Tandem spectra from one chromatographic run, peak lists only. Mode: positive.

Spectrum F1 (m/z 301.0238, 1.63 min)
mz=186.094 int=100
mz=221.062 int=55
mz=185.087 int=36
mz=108.073 int=21
mz=223.061 int=19
mz=204.036 int=14
mz=107.065 int=8
mz=219.047 int=6
mz=222.068 int=6
mz=159.084 int=5
mz=169.067 int=5
mz=187.096 int=5
mz=205.037 int=4
mz=206.034 int=4

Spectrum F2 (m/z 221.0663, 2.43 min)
mz=186.094 int=100
mz=185.086 int=77
mz=108.073 int=70
mz=107.065 int=33
mz=221.063 int=30
mz=187.096 int=10
mz=170.076 int=9
mz=176.988 int=6
mz=109.079 int=4
mz=159.084 int=4

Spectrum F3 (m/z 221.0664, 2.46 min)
mz=186.094 int=100
mz=108.073 int=71
mz=185.087 int=69
mz=107.065 int=24
mz=221.063 int=22
mz=187.096 int=8
mz=169.067 int=6
mz=159.082 int=5
mz=80.056 int=4
mz=170.075 int=4
mz=160.091 int=3

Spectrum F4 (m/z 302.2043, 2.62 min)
mz=102.096 int=100
mz=123.121 int=42
mz=81.076 int=7
mz=128.111 int=7
mz=84.086 int=6
mz=103.100 int=5

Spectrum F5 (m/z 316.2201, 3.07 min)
mz=102.096 int=100
mz=123.122 int=40
mz=115.044 int=13
mz=128.113 int=11
mz=81.076 int=11
mz=84.087 int=10
mz=103.101 int=5
mz=95.090 int=4

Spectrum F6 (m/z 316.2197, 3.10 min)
mz=102.096 int=100
mz=123.122 int=33
mz=84.087 int=11
mz=115.045 int=10
mz=81.077 int=7
mz=184.174 int=5
mz=128.112 int=5

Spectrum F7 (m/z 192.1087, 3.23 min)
mz=192.106 int=100
mz=150.096 int=65
mz=134.065 int=36
mz=149.088 int=34
mz=108.086 int=20
mz=107.077 int=20
mz=135.048 int=17
mz=107.054 int=11
mz=174.097 int=9
mz=151.099 int=6
mz=109.091 int=4

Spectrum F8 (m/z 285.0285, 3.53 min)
mz=156.016 int=100
mz=108.050 int=77
mz=92.055 int=47
mz=130.021 int=15
mz=110.063 int=9
mz=109.054 int=9
mz=157.018 int=7
mz=65.044 int=4
mz=132.018 int=3

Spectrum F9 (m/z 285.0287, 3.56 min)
mz=108.049 int=100
mz=156.016 int=91
mz=92.055 int=69
mz=130.021 int=12
mz=110.065 int=10
mz=109.053 int=5
mz=120.060 int=4
mz=157.019 int=4
mz=93.058 int=4
mz=132.018 int=3

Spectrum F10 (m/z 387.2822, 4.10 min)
mz=205.135 int=100
mz=178.123 int=23
mz=206.137 int=16
mz=223.143 int=4

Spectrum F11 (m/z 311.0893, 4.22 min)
mz=156.081 int=100
mz=156.016 int=40
mz=108.049 int=36
mz=92.055 int=20
mz=245.107 int=11
mz=154.066 int=10
mz=155.074 int=8
mz=218.027 int=8
mz=173.062 int=7
mz=157.084 int=6
mz=230.084 int=4
mz=141.058 int=4
mz=127.055 int=3

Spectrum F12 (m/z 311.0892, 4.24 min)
mz=156.081 int=100
mz=156.016 int=40
mz=108.049 int=37
mz=92.055 int=23
mz=154.066 int=12
mz=245.107 int=11
mz=218.027 int=8
mz=173.063 int=8
mz=155.073 int=7
mz=157.084 int=6
mz=230.084 int=4
mz=127.055 int=4
mz=141.058 int=4
mz=110.065 int=4

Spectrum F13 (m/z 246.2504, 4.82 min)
mz=246.247 int=100
mz=228.235 int=19
mz=88.082 int=17
mz=106.092 int=11
mz=102.094 int=5
mz=70.072 int=4
mz=184.213 int=3
mz=175.003 int=3

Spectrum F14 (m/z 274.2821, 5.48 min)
mz=256.268 int=100
mz=106.091 int=59
mz=88.081 int=44
mz=70.072 int=15
mz=102.096 int=14
mz=230.251 int=13
mz=257.269 int=10
mz=212.239 int=5
mz=71.092 int=5

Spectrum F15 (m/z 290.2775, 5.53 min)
mz=242.252 int=100
mz=88.082 int=14
mz=243.253 int=10
mz=118.090 int=6
mz=89.081 int=5
mz=122.088 int=5

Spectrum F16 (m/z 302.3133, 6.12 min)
mz=284.296 int=100
mz=106.092 int=96
mz=88.083 int=45
mz=149.018 int=26

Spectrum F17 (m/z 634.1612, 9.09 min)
mz=357.071 int=100
mz=358.069 int=78
mz=223.068 int=58
mz=225.064 int=57
mz=301.061 int=54
mz=356.073 int=47
mz=224.068 int=46
mz=300.064 int=43
mz=355.071 int=36
mz=287.008 int=31
mz=359.070 int=31
mz=299.067 int=28
mz=286.015 int=27
mz=227.047 int=26

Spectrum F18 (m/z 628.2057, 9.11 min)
mz=355.072 int=100
mz=299.065 int=62
mz=223.067 int=61
mz=285.012 int=46
mz=356.073 int=34
mz=225.046 int=31
mz=359.032 int=29
mz=371.103 int=25
mz=357.070 int=18
mz=224.067 int=15
mz=300.065 int=14
mz=281.054 int=13
mz=286.013 int=12
mz=267.001 int=10

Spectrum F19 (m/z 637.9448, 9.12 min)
mz=87.049 int=100
mz=117.096 int=38
mz=635.145 int=37
mz=636.144 int=26
mz=203.130 int=25
mz=175.139 int=18
mz=99.086 int=11
mz=184.895 int=10
mz=233.178 int=10
mz=617.401 int=10
mz=115.081 int=8

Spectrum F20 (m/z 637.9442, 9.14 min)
mz=87.050 int=100
mz=635.146 int=36
mz=175.137 int=30
mz=117.094 int=28
mz=203.132 int=24
mz=636.151 int=23
mz=284.817 int=14
mz=157.127 int=14
mz=617.409 int=10
mz=88.054 int=10
mz=621.417 int=9
mz=184.891 int=9
mz=475.294 int=8
mz=417.249 int=8

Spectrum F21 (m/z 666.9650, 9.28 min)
mz=87.050 int=100
mz=175.139 int=24
mz=203.133 int=18
mz=332.095 int=15
mz=117.094 int=12
mz=200.125 int=12
mz=233.177 int=11
mz=646.432 int=10
mz=505.344 int=10
mz=646.923 int=9
mz=115.080 int=9
mz=447.291 int=8
mz=284.814 int=8
mz=261.170 int=7

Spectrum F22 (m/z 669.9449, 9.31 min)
mz=669.936 int=100
mz=87.050 int=38
mz=203.136 int=8
mz=646.429 int=8
mz=646.938 int=7
mz=284.825 int=6
mz=117.095 int=6
mz=591.373 int=6
mz=341.195 int=6
mz=115.082 int=5
mz=144.083 int=5
mz=647.437 int=5
mz=446.714 int=5
mz=417.263 int=5

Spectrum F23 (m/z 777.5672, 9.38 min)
mz=117.096 int=100
mz=175.136 int=57
mz=186.127 int=47
mz=447.294 int=46
mz=157.126 int=38
mz=233.180 int=36
mz=665.450 int=34
mz=723.488 int=32
mz=108.091 int=31
mz=563.376 int=31
mz=505.334 int=30
mz=115.079 int=30
mz=467.309 int=29
mz=433.278 int=28

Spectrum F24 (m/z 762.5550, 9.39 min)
mz=175.137 int=100
mz=117.096 int=91
mz=447.298 int=77
mz=621.418 int=66
mz=233.180 int=66
mz=438.288 int=63
mz=737.503 int=61
mz=157.127 int=59
mz=525.357 int=56
mz=679.460 int=55
mz=108.092 int=54
mz=496.335 int=53
mz=186.128 int=52
mz=99.086 int=52

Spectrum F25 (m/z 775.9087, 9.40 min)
mz=175.137 int=100
mz=117.095 int=95
mz=99.086 int=66
mz=447.291 int=65
mz=467.312 int=57
mz=409.270 int=55
mz=525.352 int=54
mz=108.090 int=52
mz=233.180 int=51
mz=737.508 int=50
mz=115.081 int=48
mz=157.128 int=45
mz=433.277 int=44
mz=665.448 int=41

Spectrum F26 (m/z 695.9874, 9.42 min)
mz=87.049 int=100
mz=117.098 int=45
mz=203.129 int=36
mz=233.180 int=28
mz=175.137 int=24
mz=190.904 int=14
mz=453.294 int=14
mz=675.947 int=14
mz=145.089 int=14
mz=496.324 int=11
mz=675.438 int=11
mz=261.168 int=11
mz=505.337 int=11
mz=447.297 int=10

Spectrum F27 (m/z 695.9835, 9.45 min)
mz=87.049 int=100
mz=117.095 int=38
mz=175.137 int=21
mz=675.451 int=14
mz=200.128 int=14
mz=203.132 int=13
mz=468.311 int=12
mz=145.088 int=11
mz=233.181 int=10
mz=99.087 int=10
mz=115.081 int=9
mz=261.172 int=9
mz=108.094 int=7
mz=137.115 int=7

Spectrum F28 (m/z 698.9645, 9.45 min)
mz=87.050 int=100
mz=696.220 int=66
mz=695.968 int=53
mz=696.465 int=46
mz=203.132 int=38
mz=696.728 int=30
mz=675.452 int=25
mz=695.728 int=20
mz=117.097 int=19
mz=175.139 int=17
mz=675.951 int=16
mz=184.893 int=14
mz=534.337 int=14
mz=676.454 int=14

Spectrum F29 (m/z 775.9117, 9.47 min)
mz=175.135 int=100
mz=117.095 int=88
mz=447.301 int=67
mz=467.313 int=52
mz=737.502 int=51
mz=525.353 int=48
mz=505.339 int=47
mz=99.086 int=47
mz=233.180 int=47
mz=402.260 int=46
mz=547.361 int=46
mz=87.050 int=45
mz=489.326 int=45
mz=621.413 int=41

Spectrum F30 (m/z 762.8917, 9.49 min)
mz=117.096 int=100
mz=175.138 int=94
mz=447.296 int=92
mz=621.419 int=80
mz=233.178 int=75
mz=505.335 int=71
mz=438.290 int=67
mz=467.312 int=65
mz=737.506 int=65
mz=99.086 int=64
mz=389.252 int=57
mz=157.126 int=54
mz=563.377 int=53
mz=409.270 int=53

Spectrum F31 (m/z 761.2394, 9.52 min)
mz=117.096 int=100
mz=175.137 int=79
mz=409.270 int=69
mz=447.294 int=55
mz=505.335 int=54
mz=233.178 int=54
mz=679.459 int=50
mz=737.496 int=47
mz=438.289 int=46
mz=525.352 int=46
mz=563.375 int=45
mz=467.310 int=44
mz=621.419 int=39
mz=496.333 int=37

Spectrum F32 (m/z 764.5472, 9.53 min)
mz=117.095 int=100
mz=467.312 int=85
mz=496.334 int=79
mz=175.136 int=78
mz=438.290 int=71
mz=737.502 int=70
mz=389.254 int=68
mz=447.296 int=66
mz=621.420 int=64
mz=563.378 int=62
mz=233.178 int=62
mz=505.335 int=59
mz=679.460 int=54
mz=409.270 int=54

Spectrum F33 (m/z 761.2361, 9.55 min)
mz=117.095 int=100
mz=467.314 int=71
mz=175.137 int=67
mz=563.382 int=56
mz=447.293 int=55
mz=496.329 int=54
mz=233.178 int=52
mz=409.269 int=51
mz=438.290 int=51
mz=157.125 int=50
mz=505.332 int=48
mz=525.351 int=45
mz=621.419 int=45
mz=525.852 int=45

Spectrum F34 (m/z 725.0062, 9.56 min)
mz=87.050 int=100
mz=203.132 int=37
mz=117.095 int=31
mz=175.137 int=22
mz=261.174 int=15
mz=233.180 int=13
mz=99.085 int=11
mz=157.126 int=9
mz=704.975 int=9
mz=707.460 int=9
mz=186.128 int=8
mz=81.036 int=8
mz=145.089 int=8
mz=584.402 int=7

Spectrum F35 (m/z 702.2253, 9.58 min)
mz=355.073 int=100
mz=299.065 int=56
mz=223.068 int=51
mz=359.031 int=44
mz=285.013 int=37
mz=356.073 int=34
mz=371.105 int=28
mz=429.091 int=22
mz=225.048 int=21
mz=357.071 int=20
mz=300.064 int=15
mz=224.068 int=15
mz=360.031 int=14
mz=167.060 int=13

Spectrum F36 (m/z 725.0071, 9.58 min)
mz=87.050 int=100
mz=117.096 int=28
mz=203.131 int=27
mz=233.178 int=13
mz=704.467 int=12
mz=99.087 int=11
mz=108.090 int=11
mz=261.175 int=11
mz=175.135 int=10
mz=417.251 int=9
mz=359.214 int=8
mz=475.288 int=7
mz=591.377 int=7
mz=204.134 int=7

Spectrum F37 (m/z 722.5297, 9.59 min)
mz=87.050 int=100
mz=203.133 int=35
mz=117.098 int=28
mz=175.139 int=28
mz=261.175 int=23
mz=99.086 int=16
mz=157.127 int=12
mz=291.221 int=10
mz=108.092 int=10
mz=255.157 int=10
mz=115.079 int=10
mz=707.465 int=9
mz=284.817 int=9
mz=233.178 int=9

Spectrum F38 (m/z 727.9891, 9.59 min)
mz=87.049 int=100
mz=203.132 int=24
mz=417.250 int=18
mz=145.091 int=15
mz=117.095 int=14
mz=200.124 int=12
mz=704.476 int=11
mz=133.091 int=11
mz=175.135 int=10
mz=184.892 int=10
mz=341.196 int=8
mz=651.420 int=8
mz=725.478 int=7
mz=261.173 int=7

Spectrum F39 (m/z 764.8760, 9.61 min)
mz=438.291 int=100
mz=117.095 int=89
mz=409.270 int=86
mz=467.312 int=80
mz=737.499 int=77
mz=175.137 int=75
mz=525.353 int=75
mz=496.326 int=74
mz=679.458 int=73
mz=447.295 int=69
mz=505.338 int=67
mz=389.253 int=62
mz=621.420 int=62
mz=157.126 int=60

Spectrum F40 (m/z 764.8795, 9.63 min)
mz=117.096 int=100
mz=467.310 int=74
mz=496.329 int=71
mz=438.288 int=67
mz=175.137 int=67
mz=737.503 int=56
mz=525.351 int=52
mz=554.373 int=50
mz=505.334 int=50
mz=447.295 int=49
mz=621.417 int=47
mz=389.254 int=46
mz=679.458 int=44
mz=186.129 int=40

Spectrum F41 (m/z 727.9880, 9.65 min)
mz=87.050 int=100
mz=157.126 int=90
mz=175.139 int=59
mz=117.095 int=56
mz=99.086 int=47
mz=707.466 int=40
mz=115.080 int=34
mz=233.178 int=33
mz=496.332 int=29
mz=685.467 int=27
mz=158.967 int=27
mz=439.278 int=24
mz=685.213 int=23

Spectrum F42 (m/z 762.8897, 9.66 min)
mz=117.096 int=100
mz=467.309 int=84
mz=438.290 int=70
mz=175.137 int=67
mz=409.270 int=66
mz=737.503 int=64
mz=496.333 int=62
mz=679.460 int=62
mz=505.337 int=58
mz=447.294 int=57
mz=563.378 int=57
mz=525.352 int=56
mz=621.416 int=54
mz=186.128 int=54

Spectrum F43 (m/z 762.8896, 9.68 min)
mz=117.096 int=100
mz=175.137 int=85
mz=737.500 int=63
mz=505.338 int=61
mz=496.334 int=60
mz=621.419 int=59
mz=409.268 int=58
mz=679.459 int=58
mz=438.290 int=56
mz=467.308 int=56
mz=447.292 int=55
mz=563.379 int=51
mz=87.049 int=45
mz=233.178 int=43

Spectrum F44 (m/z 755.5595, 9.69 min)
mz=117.096 int=100
mz=175.136 int=75
mz=87.050 int=66
mz=505.336 int=55
mz=389.254 int=45
mz=157.127 int=43
mz=99.087 int=35
mz=447.295 int=34
mz=679.463 int=32
mz=563.377 int=32
mz=621.420 int=31
mz=233.177 int=30
mz=737.503 int=28
mz=186.128 int=27

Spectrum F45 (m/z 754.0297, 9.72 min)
mz=87.050 int=100
mz=117.096 int=71
mz=175.137 int=60
mz=505.335 int=42
mz=233.178 int=40
mz=447.295 int=32
mz=563.381 int=29
mz=99.085 int=27
mz=115.080 int=27
mz=621.419 int=26
mz=389.252 int=26
mz=737.498 int=25
mz=380.247 int=24
mz=157.127 int=23

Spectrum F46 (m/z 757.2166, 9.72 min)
mz=117.096 int=100
mz=175.137 int=62
mz=447.297 int=55
mz=621.421 int=46
mz=505.336 int=45
mz=87.050 int=45
mz=737.505 int=42
mz=563.378 int=38
mz=679.461 int=37
mz=233.178 int=33
mz=157.126 int=33
mz=467.311 int=32
mz=108.091 int=31
mz=186.129 int=29

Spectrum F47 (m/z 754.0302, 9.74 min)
mz=87.050 int=100
mz=117.095 int=66
mz=175.137 int=62
mz=233.178 int=37
mz=447.294 int=34
mz=505.340 int=34
mz=157.126 int=32
mz=621.417 int=26
mz=203.132 int=26
mz=108.091 int=25
mz=467.310 int=24
mz=737.503 int=23
mz=99.086 int=23
mz=115.082 int=21

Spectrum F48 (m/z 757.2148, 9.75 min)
mz=117.096 int=100
mz=175.137 int=93
mz=87.050 int=86
mz=505.337 int=74
mz=447.296 int=69
mz=621.420 int=67
mz=737.503 int=65
mz=563.378 int=55
mz=233.178 int=54
mz=99.086 int=52
mz=679.458 int=52
mz=389.254 int=51
mz=108.092 int=43
mz=186.129 int=42

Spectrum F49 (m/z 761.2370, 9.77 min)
mz=117.096 int=100
mz=438.290 int=91
mz=447.295 int=83
mz=679.462 int=82
mz=467.314 int=81
mz=496.332 int=81
mz=175.137 int=79
mz=737.502 int=72
mz=621.421 int=69
mz=409.270 int=67
mz=233.177 int=58
mz=389.252 int=56
mz=505.335 int=53
mz=563.377 int=50

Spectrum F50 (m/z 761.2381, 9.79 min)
mz=117.096 int=100
mz=438.290 int=81
mz=467.311 int=78
mz=175.137 int=73
mz=447.296 int=72
mz=496.333 int=70
mz=409.269 int=66
mz=679.459 int=60
mz=525.354 int=59
mz=737.503 int=57
mz=621.422 int=54
mz=505.338 int=53
mz=467.814 int=52
mz=389.255 int=52

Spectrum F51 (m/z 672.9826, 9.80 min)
mz=157.127 int=100
mz=669.937 int=52
mz=117.096 int=48
mz=175.137 int=44
mz=87.050 int=43
mz=115.081 int=40
mz=669.427 int=33
mz=233.178 int=31
mz=447.293 int=28
mz=133.091 int=28
mz=496.329 int=26
mz=99.084 int=26
mz=313.202 int=26
mz=291.220 int=25

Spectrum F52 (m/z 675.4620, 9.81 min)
mz=673.956 int=100
mz=117.095 int=48
mz=87.050 int=41
mz=157.126 int=41
mz=99.086 int=31
mz=175.138 int=31
mz=468.314 int=30
mz=673.711 int=29
mz=496.335 int=28
mz=467.311 int=25
mz=429.285 int=25
mz=562.374 int=25
mz=115.080 int=24
mz=525.354 int=24

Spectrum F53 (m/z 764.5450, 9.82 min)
mz=438.291 int=100
mz=117.096 int=93
mz=409.269 int=87
mz=505.337 int=86
mz=621.419 int=86
mz=447.295 int=86
mz=563.377 int=84
mz=737.503 int=84
mz=467.311 int=83
mz=496.332 int=82
mz=679.462 int=73
mz=525.355 int=72
mz=175.137 int=70
mz=380.250 int=70

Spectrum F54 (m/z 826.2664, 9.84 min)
mz=175.138 int=100
mz=117.094 int=71
mz=99.085 int=60
mz=186.129 int=60
mz=233.181 int=53
mz=438.290 int=46
mz=157.127 int=44
mz=447.293 int=43
mz=795.551 int=35
mz=563.374 int=33
mz=115.080 int=32
mz=505.335 int=30
mz=133.090 int=28
mz=637.414 int=28

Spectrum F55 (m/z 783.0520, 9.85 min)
mz=779.539 int=100
mz=779.207 int=76
mz=779.871 int=70
mz=87.049 int=70
mz=780.209 int=33
mz=203.131 int=33
mz=764.861 int=20
mz=764.526 int=19
mz=780.548 int=17
mz=117.096 int=16
mz=175.138 int=15
mz=764.199 int=15
mz=233.181 int=15
mz=145.090 int=13

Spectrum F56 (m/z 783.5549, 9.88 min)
mz=87.050 int=100
mz=779.878 int=36
mz=780.212 int=31
mz=764.199 int=28
mz=764.863 int=27
mz=779.527 int=23
mz=203.130 int=23
mz=117.095 int=21
mz=764.525 int=21
mz=99.086 int=17
mz=417.249 int=16
mz=175.138 int=14
mz=762.510 int=13
mz=765.195 int=11

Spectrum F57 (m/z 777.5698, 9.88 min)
mz=117.096 int=100
mz=175.136 int=97
mz=87.049 int=88
mz=505.336 int=52
mz=447.294 int=48
mz=233.178 int=48
mz=665.446 int=47
mz=431.281 int=42
mz=157.130 int=41
mz=576.388 int=41
mz=563.374 int=39
mz=115.080 int=38
mz=375.236 int=37
mz=467.311 int=37

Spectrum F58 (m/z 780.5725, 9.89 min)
mz=778.864 int=100
mz=87.049 int=45
mz=175.138 int=22
mz=203.131 int=20
mz=117.096 int=19
mz=489.321 int=19
mz=460.301 int=17
mz=496.327 int=16
mz=467.304 int=15
mz=467.808 int=13
mz=99.085 int=13
mz=737.498 int=13
mz=233.178 int=12
mz=438.289 int=12

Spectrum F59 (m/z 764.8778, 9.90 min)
mz=409.271 int=100
mz=438.290 int=100
mz=467.311 int=91
mz=447.294 int=89
mz=117.096 int=84
mz=496.333 int=82
mz=737.503 int=82
mz=679.462 int=79
mz=525.351 int=78
mz=621.420 int=69
mz=505.338 int=65
mz=563.378 int=62
mz=554.375 int=54
mz=380.248 int=53

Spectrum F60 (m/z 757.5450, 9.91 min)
mz=117.096 int=100
mz=447.294 int=69
mz=175.136 int=66
mz=233.179 int=64
mz=737.506 int=58
mz=563.379 int=58
mz=621.419 int=53
mz=679.460 int=49
mz=438.294 int=46
mz=505.336 int=46
mz=186.129 int=42
mz=108.090 int=39
mz=157.125 int=38
mz=115.080 int=38

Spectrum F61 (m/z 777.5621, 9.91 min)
mz=117.096 int=100
mz=87.050 int=94
mz=175.138 int=76
mz=389.253 int=50
mz=157.126 int=45
mz=233.180 int=44
mz=621.413 int=39
mz=737.503 int=39
mz=447.294 int=37
mz=409.272 int=35
mz=679.473 int=34
mz=108.091 int=33
mz=518.348 int=32
mz=438.290 int=31

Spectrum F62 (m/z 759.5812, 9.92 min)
mz=117.095 int=100
mz=447.296 int=99
mz=438.291 int=98
mz=467.312 int=92
mz=409.269 int=82
mz=737.501 int=82
mz=621.419 int=80
mz=496.333 int=79
mz=175.137 int=73
mz=525.353 int=73
mz=505.335 int=72
mz=679.465 int=66
mz=389.253 int=65
mz=563.378 int=62

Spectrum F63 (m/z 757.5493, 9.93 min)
mz=117.096 int=100
mz=505.336 int=71
mz=175.137 int=69
mz=447.294 int=66
mz=563.378 int=60
mz=679.462 int=60
mz=737.499 int=58
mz=438.291 int=56
mz=233.179 int=52
mz=467.311 int=50
mz=621.419 int=49
mz=525.354 int=46
mz=389.254 int=46
mz=115.080 int=42

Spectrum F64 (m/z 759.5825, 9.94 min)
mz=117.096 int=100
mz=467.310 int=85
mz=409.269 int=82
mz=438.290 int=77
mz=175.137 int=74
mz=447.294 int=73
mz=679.461 int=66
mz=496.330 int=64
mz=563.378 int=62
mz=737.504 int=59
mz=505.336 int=59
mz=621.420 int=56
mz=380.250 int=54
mz=525.354 int=51

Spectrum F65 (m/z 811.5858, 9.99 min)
mz=87.049 int=100
mz=117.096 int=82
mz=203.130 int=48
mz=157.128 int=40
mz=233.177 int=34
mz=175.137 int=34
mz=737.506 int=26
mz=99.087 int=23
mz=563.380 int=22
mz=467.311 int=20
mz=496.333 int=19
mz=291.219 int=19
mz=505.337 int=18
mz=453.295 int=17

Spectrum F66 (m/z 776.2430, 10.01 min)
mz=355.073 int=100
mz=299.065 int=53
mz=359.032 int=42
mz=223.068 int=38
mz=356.073 int=37
mz=371.104 int=36
mz=429.092 int=24
mz=285.013 int=22
mz=357.070 int=21
mz=300.066 int=15
mz=360.033 int=14
mz=281.053 int=12
mz=297.085 int=12
mz=372.106 int=12

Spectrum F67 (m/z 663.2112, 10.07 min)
mz=117.095 int=100
mz=157.128 int=82
mz=409.268 int=61
mz=505.339 int=60
mz=175.137 int=57
mz=489.321 int=56
mz=467.308 int=50
mz=389.253 int=50
mz=99.086 int=48
mz=431.283 int=48
mz=447.290 int=47
mz=438.288 int=45
mz=525.354 int=43
mz=496.331 int=41

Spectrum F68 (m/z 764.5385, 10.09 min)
mz=764.528 int=100
mz=117.096 int=21
mz=447.294 int=18
mz=438.289 int=18
mz=467.313 int=17
mz=409.270 int=16
mz=737.504 int=16
mz=496.332 int=16
mz=621.418 int=15
mz=175.138 int=15
mz=525.352 int=15
mz=563.378 int=14
mz=505.339 int=14
mz=554.373 int=13

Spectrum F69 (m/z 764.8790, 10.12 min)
mz=438.292 int=100
mz=496.333 int=85
mz=467.311 int=83
mz=554.375 int=78
mz=409.272 int=67
mz=380.249 int=65
mz=525.355 int=64
mz=679.462 int=59
mz=117.096 int=58
mz=737.501 int=56
mz=621.418 int=55
mz=505.335 int=53
mz=447.294 int=50
mz=175.138 int=49

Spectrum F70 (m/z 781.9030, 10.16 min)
mz=117.095 int=100
mz=157.127 int=85
mz=679.462 int=81
mz=438.293 int=80
mz=175.136 int=77
mz=87.050 int=73
mz=621.420 int=70
mz=779.208 int=63
mz=233.178 int=55
mz=409.269 int=50
mz=737.507 int=50
mz=467.308 int=48
mz=115.080 int=45
mz=389.254 int=41

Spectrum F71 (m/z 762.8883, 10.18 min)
mz=117.096 int=100
mz=737.504 int=98
mz=679.462 int=97
mz=467.312 int=92
mz=621.422 int=92
mz=438.292 int=77
mz=175.137 int=74
mz=505.338 int=74
mz=496.331 int=71
mz=525.355 int=65
mz=447.295 int=64
mz=409.271 int=62
mz=157.127 int=60
mz=563.375 int=58

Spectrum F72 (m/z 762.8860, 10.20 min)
mz=117.096 int=100
mz=505.338 int=71
mz=175.137 int=67
mz=737.503 int=63
mz=467.309 int=61
mz=496.336 int=60
mz=438.291 int=59
mz=409.269 int=58
mz=447.297 int=56
mz=157.126 int=53
mz=563.380 int=51
mz=621.415 int=49
mz=389.254 int=46
mz=679.455 int=44

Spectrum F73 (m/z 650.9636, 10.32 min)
mz=467.310 int=100
mz=389.252 int=74
mz=583.388 int=73
mz=526.352 int=65
mz=555.367 int=65
mz=175.139 int=62
mz=525.357 int=62
mz=117.098 int=61
mz=554.375 int=58
mz=438.292 int=56
mz=157.109 int=55
mz=186.127 int=55
mz=647.441 int=54
mz=648.190 int=53

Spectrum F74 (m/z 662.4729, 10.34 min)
mz=525.857 int=100
mz=117.098 int=98
mz=505.334 int=94
mz=438.300 int=88
mz=409.272 int=87
mz=175.135 int=86
mz=563.378 int=79
mz=233.180 int=77
mz=467.816 int=76
mz=157.129 int=71
mz=87.049 int=70
mz=467.311 int=68
mz=612.418 int=68
mz=438.788 int=63

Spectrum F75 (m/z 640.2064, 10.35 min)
mz=637.188 int=100
mz=637.438 int=86
mz=636.948 int=56
mz=637.940 int=48
mz=117.096 int=39
mz=504.334 int=38
mz=417.269 int=35
mz=496.837 int=31
mz=431.784 int=31
mz=177.117 int=28
mz=518.351 int=27
mz=554.373 int=25
mz=637.695 int=25
mz=598.402 int=24

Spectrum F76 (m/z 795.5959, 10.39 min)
mz=175.137 int=100
mz=431.286 int=67
mz=792.033 int=63
mz=409.270 int=62
mz=117.096 int=57
mz=489.329 int=55
mz=157.128 int=50
mz=233.179 int=48
mz=115.079 int=47
mz=781.528 int=45
mz=576.388 int=44
mz=460.303 int=42
mz=99.086 int=42
mz=431.786 int=41

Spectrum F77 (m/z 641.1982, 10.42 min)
mz=467.307 int=100
mz=554.369 int=93
mz=117.096 int=87
mz=402.261 int=79
mz=496.832 int=74
mz=637.685 int=71
mz=525.353 int=70
mz=313.199 int=66
mz=446.284 int=64
mz=115.080 int=59
mz=637.404 int=58
mz=380.249 int=55
mz=505.334 int=55
mz=562.374 int=55

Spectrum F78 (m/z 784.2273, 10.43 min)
mz=467.311 int=100
mz=496.330 int=92
mz=409.268 int=88
mz=525.350 int=83
mz=117.095 int=80
mz=505.336 int=75
mz=737.505 int=73
mz=438.289 int=71
mz=447.293 int=69
mz=525.851 int=65
mz=563.379 int=60
mz=621.421 int=59
mz=175.138 int=59
mz=554.372 int=58

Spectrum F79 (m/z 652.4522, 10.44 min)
mz=409.267 int=100
mz=438.288 int=82
mz=447.294 int=71
mz=554.376 int=65
mz=496.333 int=64
mz=583.391 int=61
mz=175.136 int=53
mz=612.403 int=50
mz=555.359 int=47
mz=497.317 int=44
mz=410.263 int=42
mz=216.928 int=40
mz=380.242 int=39
mz=489.319 int=37

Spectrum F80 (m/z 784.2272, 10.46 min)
mz=438.292 int=100
mz=467.311 int=78
mz=496.331 int=76
mz=737.500 int=68
mz=117.096 int=64
mz=447.292 int=64
mz=409.269 int=61
mz=525.350 int=60
mz=554.375 int=56
mz=621.416 int=55
mz=505.336 int=52
mz=525.854 int=51
mz=563.377 int=50
mz=380.250 int=50

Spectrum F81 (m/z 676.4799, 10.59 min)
mz=673.962 int=100
mz=673.708 int=84
mz=673.463 int=74
mz=117.097 int=72
mz=674.213 int=58
mz=674.467 int=50
mz=157.126 int=45
mz=504.326 int=44
mz=186.127 int=41
mz=505.338 int=40
mz=525.853 int=40
mz=389.251 int=39
mz=388.249 int=37
mz=175.135 int=36

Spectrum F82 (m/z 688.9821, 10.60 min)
mz=117.097 int=100
mz=175.138 int=93
mz=489.318 int=88
mz=583.394 int=83
mz=447.301 int=72
mz=226.960 int=67
mz=621.421 int=67
mz=679.465 int=64
mz=438.794 int=63
mz=438.294 int=63
mz=87.050 int=60
mz=525.351 int=59
mz=467.315 int=58
mz=518.853 int=58

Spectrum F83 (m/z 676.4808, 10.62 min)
mz=673.710 int=100
mz=674.217 int=81
mz=117.096 int=68
mz=673.961 int=67
mz=186.127 int=56
mz=467.313 int=49
mz=496.328 int=49
mz=447.293 int=46
mz=673.455 int=45
mz=525.347 int=43
mz=233.176 int=36
mz=380.252 int=35
mz=563.385 int=35
mz=175.137 int=34

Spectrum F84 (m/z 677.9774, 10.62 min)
mz=117.097 int=100
mz=467.309 int=95
mz=525.350 int=81
mz=175.136 int=70
mz=447.289 int=67
mz=438.288 int=67
mz=505.335 int=65
mz=548.359 int=58
mz=490.316 int=58
mz=583.893 int=56
mz=583.396 int=53
mz=675.449 int=49
mz=409.267 int=48
mz=466.298 int=48

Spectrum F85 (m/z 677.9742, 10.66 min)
mz=525.355 int=100
mz=409.269 int=73
mz=438.286 int=58
mz=467.306 int=55
mz=389.252 int=52
mz=175.136 int=51
mz=482.311 int=49
mz=526.349 int=47
mz=99.085 int=46
mz=117.096 int=46
mz=380.247 int=44
mz=583.394 int=44
mz=461.291 int=43
mz=670.457 int=43

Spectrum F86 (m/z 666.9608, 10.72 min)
mz=226.957 int=100
mz=87.050 int=86
mz=117.096 int=77
mz=663.455 int=75
mz=175.136 int=60
mz=621.417 int=58
mz=233.177 int=57
mz=380.249 int=57
mz=438.289 int=53
mz=447.290 int=51
mz=496.333 int=48
mz=526.343 int=45
mz=554.874 int=45
mz=623.390 int=45

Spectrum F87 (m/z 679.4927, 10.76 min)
mz=677.707 int=100
mz=677.955 int=82
mz=677.452 int=69
mz=467.310 int=14
mz=438.287 int=11
mz=583.893 int=10
mz=563.380 int=9
mz=554.372 int=9
mz=439.777 int=8
mz=438.784 int=8
mz=496.326 int=8
mz=505.332 int=8
mz=612.917 int=8
mz=447.294 int=7

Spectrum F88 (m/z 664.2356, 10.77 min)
mz=662.700 int=100
mz=662.454 int=50
mz=175.136 int=35
mz=87.050 int=32
mz=226.955 int=28
mz=158.968 int=26
mz=438.291 int=21
mz=554.379 int=20
mz=525.854 int=20
mz=117.096 int=19
mz=605.411 int=19
mz=583.404 int=18
mz=526.344 int=17
mz=468.307 int=16

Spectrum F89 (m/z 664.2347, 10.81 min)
mz=662.711 int=100
mz=662.455 int=61
mz=496.331 int=32
mz=438.795 int=31
mz=525.342 int=29
mz=554.377 int=28
mz=226.958 int=26
mz=380.253 int=26
mz=87.049 int=26
mz=117.096 int=25
mz=584.389 int=24
mz=431.287 int=23
mz=467.310 int=22
mz=583.398 int=19

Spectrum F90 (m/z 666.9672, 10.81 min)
mz=226.955 int=100
mz=117.097 int=98
mz=158.968 int=68
mz=496.344 int=62
mz=87.050 int=62
mz=525.351 int=61
mz=380.248 int=58
mz=447.293 int=57
mz=554.375 int=57
mz=438.292 int=55
mz=467.322 int=55
mz=663.456 int=55
mz=497.317 int=52
mz=496.835 int=52

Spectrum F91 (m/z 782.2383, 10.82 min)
mz=117.096 int=100
mz=496.341 int=88
mz=409.274 int=82
mz=380.252 int=66
mz=737.502 int=64
mz=447.296 int=59
mz=175.136 int=59
mz=621.418 int=57
mz=496.837 int=56
mz=505.338 int=56
mz=525.356 int=54
mz=438.293 int=52
mz=389.253 int=52
mz=108.092 int=51

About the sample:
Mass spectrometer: impact
Study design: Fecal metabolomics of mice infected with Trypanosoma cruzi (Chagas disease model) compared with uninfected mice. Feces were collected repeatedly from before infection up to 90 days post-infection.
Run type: blank
Method: LC-MS C18 positive ESI, maXis Impact
